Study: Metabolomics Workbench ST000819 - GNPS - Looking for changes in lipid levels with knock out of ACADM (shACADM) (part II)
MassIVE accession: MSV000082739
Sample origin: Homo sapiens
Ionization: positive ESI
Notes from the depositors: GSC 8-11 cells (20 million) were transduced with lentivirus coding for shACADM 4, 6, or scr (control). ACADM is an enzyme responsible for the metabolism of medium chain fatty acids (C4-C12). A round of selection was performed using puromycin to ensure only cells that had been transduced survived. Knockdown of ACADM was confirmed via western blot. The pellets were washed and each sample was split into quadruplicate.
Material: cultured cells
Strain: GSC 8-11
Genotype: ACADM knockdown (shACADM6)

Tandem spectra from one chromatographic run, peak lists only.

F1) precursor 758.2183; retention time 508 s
m/z,RA
147.0658,16
207.0324,12
221.0833,29
266.9989,6
281.0499,153
295.1028,9
326.9635,10
341.0174,64
355.0693,46
415.0342,49
429.0859,88
503.1035,133
758.2187,1000

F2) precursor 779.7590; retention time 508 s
m/z,RA
132.1375,1000
221.0472,52
474.3302,74
744.6230,281
762.6292,52
779.7578,882

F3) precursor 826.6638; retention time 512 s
m/z,RA
264.2669,91
278.2826,70
628.6398,107
646.6470,392
664.6542,58
767.5888,111
808.6971,1000

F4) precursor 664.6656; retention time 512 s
m/z,RA
59.0636,103
132.1376,19
278.2862,29
279.2851,34
495.2621,19
549.4868,274
552.3420,20
577.4259,25
606.6057,25
608.3933,113
629.5315,83
646.6390,183
647.6813,33
664.6661,1000

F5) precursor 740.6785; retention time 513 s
m/z,RA
59.0631,35
88.1124,36
350.3591,13
467.3692,51
535.5094,14
551.5047,10
599.5001,47
625.5213,30
653.5638,10
653.6360,10
672.6240,15
723.4885,13
723.5948,22
740.6779,1000

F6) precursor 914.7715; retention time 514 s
m/z,RA
88.1141,38
184.0725,14
282.2764,16
535.5074,7
813.6647,8
832.6306,11
851.5950,33
854.5890,7
854.6177,13
854.6736,7
856.6002,21
856.7102,168
865.6986,10
914.7672,1000

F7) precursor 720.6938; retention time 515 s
m/z,RA
59.0644,52
184.0723,34
579.5303,95
605.5494,402
621.6282,51
644.6356,21
703.5193,18
720.6958,1000

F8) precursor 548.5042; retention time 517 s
m/z,RA
107.0513,83
149.0593,222
163.1083,37
167.0708,134
205.1235,25
219.1749,35
419.3532,507
475.4127,626
530.5320,89
531.4042,37
531.4736,103
548.5095,1000

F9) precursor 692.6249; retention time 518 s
m/z,RA
299.2727,38
317.2824,63
341.3046,247
363.2872,33
369.3370,36
391.3205,203
577.5165,723
657.5794,402
675.4922,31
675.5880,226
692.6221,1000

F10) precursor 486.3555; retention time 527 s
m/z,RA
59.0665,36
88.1131,335
132.1366,36
486.3569,1000

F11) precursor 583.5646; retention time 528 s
m/z,RA
313.2722,625
341.3107,42
565.5524,1000
566.5598,48
583.5594,604

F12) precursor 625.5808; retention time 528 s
m/z,RA
339.2854,151
340.2927,176
341.3073,186
367.3237,42
368.3107,43
368.3347,61
607.5667,1000
608.5766,51
625.5894,162
